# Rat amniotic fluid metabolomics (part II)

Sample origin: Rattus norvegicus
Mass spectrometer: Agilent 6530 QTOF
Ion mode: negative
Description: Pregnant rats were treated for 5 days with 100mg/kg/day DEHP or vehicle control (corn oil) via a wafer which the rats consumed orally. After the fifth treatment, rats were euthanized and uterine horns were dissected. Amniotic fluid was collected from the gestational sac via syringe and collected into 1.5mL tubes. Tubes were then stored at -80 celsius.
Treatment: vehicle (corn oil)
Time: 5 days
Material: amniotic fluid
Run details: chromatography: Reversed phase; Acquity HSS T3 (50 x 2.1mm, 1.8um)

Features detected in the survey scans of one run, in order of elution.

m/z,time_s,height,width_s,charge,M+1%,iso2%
190.925,1350,9.9e2,13,-,-,-
427.244,1350,9.0e2,5,-,-,-
516.323,1351,1.9e3,4,-,-,-
438.300,1351,1.9e3,3,-,-,-
363.235,1351,1.4e3,4,-,-,-
104.953,1351,9.0e2,15,-,-,-
592.361,1351,2.7e3,3,-,-,-
135.898,1351,1.7e3,50,-,-,-
492.117,1351,1.3e3,12,-,-,-
400.341,1351,1.2e3,3,-,-,-
238.930,1351,9.6e2,33,-,-,-
347.258,1352,3.2e3,2,1,23,-
664.420,1352,1.7e3,5,-,-,-
138.894,1352,1.3e3,15,-,-,-
297.154,1352,9.3e2,4,-,-,-
148.935,1352,9.2e2,5,-,-,-
132.942,1352,4.2e3,79,-,-,-
554.328,1352,1.4e3,3,-,-,-
205.841,1352,1.1e3,10,-,-,-
102.945,1353,2.9e3,6,-,-,-
518.152,1353,1.6e3,12,-,-,-
530.296,1353,1.2e3,2,-,-,-
431.189,1353,1.1e3,8,-,-,-
260.908,1353,9.7e2,3,-,-,-
378.917,1353,2.0e3,14,-,-,-
497.253,1353,1.9e3,6,-,-,-
504.151,1353,1.6e3,14,-,-,-
469.266,1353,9.1e2,11,-,-,-
297.243,1354,3.3e3,5,-,-,-
716.425,1354,1.2e3,5,-,-,-
560.334,1354,9.2e2,4,-,-,-
321.205,1354,4.7e3,4,-,-,-
383.174,1354,3.2e3,5,-,-,-
353.145,1354,2.6e3,5,1,36,-
599.508,1354,2.2e3,5,1,47,-
382.145,1354,2.1e3,5,-,-,-
401.151,1354,2.0e3,4,-,-,-
585.491,1354,1.9e3,5,1,61,-
451.163,1354,1.9e3,4,-,-,-
372.118,1354,1.5e3,3,-,-,-
519.152,1354,1.4e3,5,-,-,-
179.056,1354,1.4e3,7,-,-,-
487.222,1354,9.4e2,5,-,-,-
694.430,1355,3.2e3,4,1,44,-
313.170,1355,1.6e3,5,-,-,-
493.354,1355,9.1e2,6,-,-,-
426.170,1355,9.0e2,4,-,-,-
464.315,1356,1.2e3,3,-,-,-
365.246,1356,4.5e3,2,1,27,-
642.378,1356,2.8e3,3,-,-,-
371.173,1356,2.3e3,5,-,-,-
287.222,1356,2.1e3,5,-,-,-
554.332,1356,2.1e3,2,1,37,-
394.292,1356,1.3e3,14,-,-,-
381.120,1356,1.1e3,6,-,-,-
542.339,1356,9.8e2,3,-,-,-
360.116,1356,8.9e2,6,-,-,-
375.274,1357,2.3e3,4,-,-,-
379.152,1357,1.9e3,8,1,32,-
301.223,1357,1.1e3,7,-,-,-
371.238,1357,1.9e3,14,-,-,-
445.211,1357,1.9e3,16,-,-,-
172.869,1357,9.6e2,6,-,-,-
284.874,1357,9.2e2,3,-,-,-
316.947,1357,9.0e2,32,-,-,-
455.249,1358,1.5e3,6,-,-,-
508.876,1358,1.1e3,11,-,-,-
503.166,1358,9.0e2,5,-,-,-
173.927,1358,3.7e3,12,-,-,-
255.232,1359,3.1e3,8,-,-,-
698.322,1359,3.1e3,2,-,-,-
370.146,1359,1.9e3,5,-,-,-
488.161,1359,1.5e3,13,-,-,-
498.190,1359,1.4e3,4,-,-,-
494.111,1359,1.4e3,10,-,-,-
182.900,1359,1.1e3,24,-,-,-
491.367,1359,1.0e3,8,-,-,-
507.149,1359,9.8e2,4,-,-,-
587.506,1359,3.5e3,3,1,46,-
654.308,1359,3.2e3,3,1,41,-
548.296,1359,3.2e3,3,1,32,-
380.272,1359,3.1e3,37,-,-,-
626.318,1359,3.1e3,3,-,-,-
309.204,1359,2.8e3,4,-,-,-
704.335,1359,2.5e3,2,-,-,-
573.491,1359,2.5e3,5,1,51,-
389.150,1359,2.1e3,3,-,-,-
640.291,1359,1.8e3,3,-,-,-
766.305,1359,1.8e3,2,-,-,-
341.270,1359,1.6e3,5,-,-,-
512.192,1359,1.6e3,4,-,-,-
508.337,1359,1.4e3,2,-,-,-
341.144,1359,1.3e3,6,-,-,-
834.530,1359,1.1e3,3,-,-,-
391.143,1359,1.0e3,3,-,-,-
834.296,1359,1.0e3,3,-,-,-
215.033,1359,1.0e3,28,-,-,-
628.320,1359,9.9e2,2,-,-,-
471.158,1360,1.6e3,6,-,-,-
661.151,1360,1.4e3,3,-,-,-
757.403,1360,4.3e3,2,-,-,-
464.202,1360,2.1e3,3,-,-,-
531.195,1360,2.1e3,3,-,-,-
593.165,1360,2.1e3,4,-,-,-
490.160,1360,2.0e3,9,-,-,-
472.163,1360,1.7e3,5,-,-,-
543.149,1360,1.4e3,3,-,-,-
611.135,1360,1.0e3,3,-,-,-
479.170,1360,1.0e3,4,-,-,-
780.427,1360,9.3e2,4,-,-,-
738.398,1361,4.4e3,2,-,-,-
758.417,1361,3.9e3,4,-,-,-
747.371,1361,3.8e3,3,-,-,-
455.107,1361,3.7e3,2,-,-,-
447.152,1361,3.5e3,3,-,-,-
745.440,1361,3.4e3,2,1,52,-
807.412,1361,2.7e3,3,1,58,-
455.167,1361,1.8e3,3,-,-,-
440.316,1361,1.7e3,3,-,-,-
760.409,1361,1.6e3,4,-,-,-
515.161,1361,1.5e3,4,-,-,-
587.143,1361,1.5e3,4,-,-,-
730.397,1361,1.3e3,3,-,-,-
756.434,1361,1.3e3,3,-,-,-
737.411,1361,1.2e3,3,-,-,-
755.399,1361,1.2e3,3,-,-,-
742.428,1361,1.1e3,3,-,-,-
851.399,1361,1.1e3,3,-,-,-
751.373,1361,9.5e2,4,-,-,-
655.135,1361,9.0e2,5,-,-,-
715.417,1361,3.8e3,2,1,47,-
733.404,1361,3.2e3,3,-,-,-
714.399,1361,3.0e3,2,-,-,-
721.439,1361,2.2e3,3,1,57,-
313.169,1361,1.7e3,6,-,-,-
431.184,1361,1.5e3,4,-,-,-
736.414,1361,1.5e3,3,-,-,-
491.162,1361,1.2e3,3,-,-,-
731.398,1361,1.0e3,3,-,-,-
827.599,1361,1.0e3,3,-,-,-
495.149,1361,9.0e2,4,-,-,-
773.387,1361,9.0e2,4,-,-,-
501.183,1362,3.8e3,4,-,-,-
451.164,1362,3.5e3,3,-,-,-
441.135,1362,3.3e3,4,-,-,-
422.132,1362,3.2e3,3,-,-,-
476.184,1362,2.9e3,3,-,-,-
734.419,1362,2.9e3,2,-,-,-
439.209,1362,2.8e3,3,-,-,-
709.404,1362,2.3e3,3,-,-,-
431.106,1362,2.3e3,3,-,-,-
699.372,1362,2.2e3,3,-,-,-
690.399,1362,2.0e3,3,-,-,-
692.430,1362,1.2e3,3,-,-,-
726.378,1362,1.0e3,3,-,-,-
605.453,1362,3.2e3,3,-,-,-
432.166,1362,2.8e3,3,-,-,-
711.414,1362,2.7e3,3,1,47,-
710.414,1362,2.7e3,2,-,-,-
401.289,1362,2.3e3,5,-,-,-
667.417,1362,2.2e3,2,-,-,-
685.397,1362,1.9e3,3,-,-,-
419.317,1362,1.3e3,14,-,-,-
666.398,1362,1.3e3,3,-,-,-
394.288,1362,1.1e3,6,-,-,-
417.135,1363,3.9e3,3,-,-,-
315.210,1363,3.3e3,3,-,-,-
452.183,1363,3.1e3,2,-,-,-
325.238,1363,3.0e3,2,-,-,-
408.161,1363,2.6e3,3,-,-,-
398.131,1363,2.6e3,4,-,-,-
545.164,1363,1.9e3,4,-,-,-
686.411,1363,1.8e3,2,-,-,-
687.410,1363,1.8e3,3,-,-,-
675.373,1363,1.7e3,3,-,-,-
661.396,1363,1.5e3,3,-,-,-
643.420,1363,1.4e3,2,-,-,-
431.315,1363,1.4e3,3,-,-,-
399.155,1363,1.4e3,2,-,-,-
613.152,1363,1.2e3,3,-,-,-
537.415,1363,1.2e3,10,1,38,-
569.159,1363,1.1e3,2,-,-,-
317.207,1363,1.1e3,2,-,-,-
284.877,1363,1.1e3,3,-,-,-
779.400,1363,9.9e2,3,-,-,-
401.160,1363,9.7e2,4,-,-,-
563.132,1363,9.4e2,4,-,-,-
337.192,1363,3.9e3,3,-,-,-
469.271,1363,1.6e3,10,-,-,-
607.135,1363,1.0e3,3,-,-,-
594.377,1364,1.4e3,3,-,-,-
556.337,1364,9.6e2,3,-,-,-
433.329,1364,2.0e3,4,1,28,-
754.485,1364,1.5e3,4,1,68,-
765.544,1364,1.1e3,4,-,-,-
802.422,1365,1.5e3,9,1,61,-
508.876,1365,1.2e3,6,-,-,-
956.975,1365,1.2e3,84,-,-,-
194.924,1365,8.9e2,6,-,-,-
501.323,1365,8.8e2,4,-,-,-
173.927,1365,2.8e3,4,-,-,-
129.937,1365,2.5e3,7,-,-,-
516.153,1365,2.4e3,4,-,-,-
494.111,1365,1.1e3,7,-,-,-
159.947,1365,1.1e3,7,-,-,-
130.878,1365,1.1e3,7,-,-,-
576.862,1365,9.5e2,4,-,-,-
502.165,1366,2.3e3,5,-,-,-
310.930,1366,2.2e3,7,-,-,-
378.918,1366,1.8e3,7,-,-,-
504.157,1366,1.6e3,7,1,41,-
440.889,1366,1.6e3,6,-,-,-
812.456,1366,1.0e3,12,-,-,-
192.928,1367,2.2e3,7,-,-,-
138.894,1367,1.4e3,5,-,-,-
492.117,1367,1.4e3,5,-,-,-
477.188,1367,1.4e3,3,1,50,-
182.900,1367,1.1e3,7,-,-,-
115.954,1367,1.1e3,6,-,-,-
260.909,1367,9.4e2,5,-,-,-
398.237,1367,2.6e3,4,-,-,-
467.166,1367,1.5e3,4,-,-,-
488.162,1367,1.4e3,8,-,-,-
717.520,1367,1.4e3,3,-,-,-
446.211,1367,1.3e3,10,-,-,-
506.137,1367,1.3e3,4,-,-,-
661.524,1367,1.2e3,5,-,-,-
675.537,1367,1.0e3,4,-,-,-
171.138,1367,9.7e2,9,-,-,-
446.904,1367,9.6e2,5,-,-,-
457.144,1367,9.4e2,4,-,-,-
238.933,1367,9.3e2,5,-,-,-
173.930,1368,2.5e3,3,-,-,-
445.208,1368,2.3e3,7,-,-,-
804.422,1368,1.2e3,18,-,-,-
218.958,1368,9.4e2,6,-,-,-
299.259,1368,2.7e3,3,1,21,-
445.332,1368,2.0e3,5,1,40,-
248.963,1368,1.9e3,20,-,-,-
381.434,1368,1.2e3,10,-,-,-
779.556,1369,1.9e3,6,-,-,-
394.294,1369,1.4e3,7,-,-,-
615.396,1369,3.5e3,4,-,-,-
387.101,1369,2.1e3,5,-,-,-
454.181,1369,1.6e3,5,-,-,-
431.193,1369,1.4e3,5,-,-,-
406.161,1369,1.2e3,2,-,-,-
793.372,1369,9.8e2,5,-,-,-
861.355,1369,8.9e2,5,-,-,-
670.431,1370,3.7e3,3,-,-,-
459.196,1370,3.2e3,5,-,-,-
941.632,1370,2.5e3,3,1,73,-
256.378,1370,1.8e3,4,-,-,-
354.160,1370,1.7e3,3,-,-,-
725.388,1370,1.7e3,4,-,-,-
424.149,1370,1.5e3,2,-,-,-
450.166,1370,1.4e3,4,-,-,-
891.618,1370,1.4e3,2,-,-,-
606.369,1370,1.4e3,4,-,-,-
848.656,1370,1.3e3,3,-,-,-
935.616,1370,1.1e3,3,1,68,72
708.423,1370,1.1e3,3,-,-,-
188.902,1370,1.1e3,15,-,-,-
291.210,1370,4.4e3,3,-,-,-
684.443,1370,4.0e3,3,1,51,31
610.392,1370,3.8e3,2,-,-,-
511.473,1370,3.7e3,3,1,41,-
669.430,1370,3.5e3,4,-,-,-
409.167,1370,3.4e3,4,-,-,-
115.921,1370,3.1e3,3,-,-,-
412.123,1370,3.0e3,3,-,-,-
371.158,1370,2.9e3,3,-,-,-
381.106,1370,2.8e3,4,-,-,-
811.677,1370,2.8e3,3,1,68,-
722.440,1370,2.7e3,3,1,55,-
370.181,1370,2.6e3,3,-,-,-
418.160,1370,2.5e3,5,-,-,-
611.394,1370,2.5e3,3,1,42,-
653.389,1370,2.5e3,5,1,49,41
879.665,1370,2.3e3,3,1,51,-
390.128,1370,2.3e3,3,-,-,-
372.149,1370,2.1e3,3,1,32,-
585.397,1370,1.8e3,3,-,-,-
391.133,1370,1.7e3,4,-,-,-
464.183,1370,1.7e3,18,-,-,-
681.384,1370,1.6e3,4,-,-,-
591.416,1370,1.6e3,3,-,-,-
727.390,1370,1.5e3,4,-,-,-
410.167,1370,1.5e3,3,-,-,-
947.653,1370,1.4e3,3,-,-,-
728.392,1370,1.4e3,3,-,-,-
721.377,1370,1.3e3,5,-,-,-
419.160,1370,1.2e3,3,-,-,-
490.147,1370,1.2e3,4,-,-,-
593.414,1370,1.2e3,3,-,-,-
729.392,1370,1.1e3,3,-,-,-
193.856,1370,1.1e3,3,-,-,-
659.402,1370,1.1e3,3,-,-,-
931.609,1370,1.1e3,2,-,-,-
392.129,1370,1.0e3,3,-,-,-
514.137,1370,1.0e3,3,-,-,-
749.364,1370,9.9e2,3,-,-,-
617.396,1370,9.9e2,4,-,-,-
628.395,1370,9.3e2,4,1,53,-
812.477,1370,8.8e2,9,-,-,-
397.236,1371,4.2e3,4,-,-,-
731.400,1371,2.6e3,3,-,-,-
443.155,1371,2.1e3,6,-,-,-
668.411,1371,1.5e3,2,-,-,-
737.422,1371,1.5e3,4,-,-,-
467.374,1371,1.4e3,5,-,-,-
607.364,1371,1.2e3,5,-,-,-
461.122,1371,9.7e2,5,-,-,-
687.421,1371,9.5e2,3,-,-,-
605.367,1371,3.7e3,5,-,-,-
442.168,1371,2.2e3,6,-,-,-
449.167,1371,1.6e3,5,-,-,-
616.398,1371,1.4e3,4,-,-,-
699.355,1371,1.1e3,3,-,-,-
385.103,1372,4.0e3,6,-,-,-
521.165,1372,3.1e3,6,-,-,-
515.146,1372,1.8e3,5,-,-,-
397.130,1372,1.7e3,5,-,-,-
590.504,1372,1.5e3,6,-,-,-
799.394,1372,1.4e3,5,-,-,-
379.155,1372,1.3e3,5,-,-,-
527.186,1372,1.1e3,7,-,-,-
747.529,1372,1.1e3,6,-,-,-
479.083,1372,1.1e3,4,-,-,-
511.139,1372,1.1e3,6,-,-,-
303.237,1372,1.1e3,3,-,-,-
406.163,1372,1.4e3,3,-,-,-
539.133,1372,1.1e3,5,-,-,-
407.168,1372,1.0e3,5,-,-,-
522.185,1372,9.5e2,4,-,-,-
373.237,1373,2.0e3,4,-,-,-
589.157,1373,1.9e3,8,-,-,-
651.122,1373,1.3e3,2,-,-,-
473.246,1373,8.9e2,7,-,-,-
504.172,1373,1.7e3,6,-,-,-
651.539,1373,1.7e3,2,-,-,-
508.124,1373,1.1e3,4,-,-,-
506.140,1373,1.1e3,6,-,-,-
689.437,1374,1.3e3,4,-,-,-
447.347,1374,1.2e3,9,-,-,-
757.418,1374,8.9e2,4,-,-,-
267.232,1374,2.9e3,3,-,-,-
629.389,1374,1.5e3,4,1,39,74
503.183,1374,1.2e3,7,-,-,-
413.214,1374,1.1e3,3,-,-,-
423.249,1374,1.1e3,3,-,-,-
410.176,1375,4.5e3,4,-,-,-
665.431,1375,4.4e3,3,1,45,43
690.451,1375,3.9e3,3,1,58,28
647.452,1375,3.7e3,3,1,43,-
655.402,1375,3.2e3,3,1,35,72
401.170,1375,2.7e3,3,-,-,-
426.171,1375,2.5e3,2,1,45,-
412.201,1375,2.5e3,4,-,-,-
485.209,1375,2.1e3,2,-,-,-
423.148,1375,2.0e3,3,-,-,-
541.163,1375,1.9e3,4,-,-,-
435.183,1375,1.9e3,3,-,-,-
559.470,1375,1.8e3,3,-,-,-
615.167,1375,1.8e3,3,-,-,-
646.425,1375,1.8e3,2,-,-,-
468.181,1375,1.7e3,4,-,-,-
444.173,1375,1.7e3,3,-,-,-
783.432,1375,1.6e3,3,-,-,-
413.118,1375,1.5e3,3,-,-,-
497.167,1375,1.5e3,2,-,-,-
613.523,1375,1.5e3,3,-,-,-
716.452,1375,1.4e3,3,-,-,-
609.150,1375,1.3e3,5,-,-,-
901.684,1375,1.2e3,2,-,-,-
752.400,1375,1.1e3,3,-,-,-
537.153,1375,1.1e3,3,-,-,-
721.454,1375,9.9e2,2,-,-,-
474.196,1375,9.6e2,3,-,-,-
565.147,1375,9.6e2,5,-,-,-
851.411,1375,9.2e2,3,-,-,-
620.413,1375,9.2e2,2,-,-,-
547.181,1375,3.0e3,4,1,32,-
458.162,1375,1.2e3,4,-,-,-
651.135,1375,8.9e2,5,-,-,-
403.305,1376,2.1e3,2,-,-,-
395.276,1376,1.8e3,4,-,-,-
677.136,1376,1.1e3,3,-,-,-
313.181,1376,1.9e3,7,-,-,-
615.537,1377,4.0e3,5,-,-,-
677.554,1377,3.8e3,3,1,51,-
471.157,1377,3.2e3,9,1,34,50
469.168,1377,2.6e3,5,1,40,-
604.478,1377,1.1e3,3,-,-,-
617.536,1377,9.3e2,3,-,-,-
461.134,1377,8.8e2,4,-,-,-
337.236,1377,2.9e3,6,1,34,-
461.218,1377,2.7e3,3,-,-,-
481.188,1377,1.7e3,7,-,-,-
442.200,1377,1.5e3,6,-,-,-
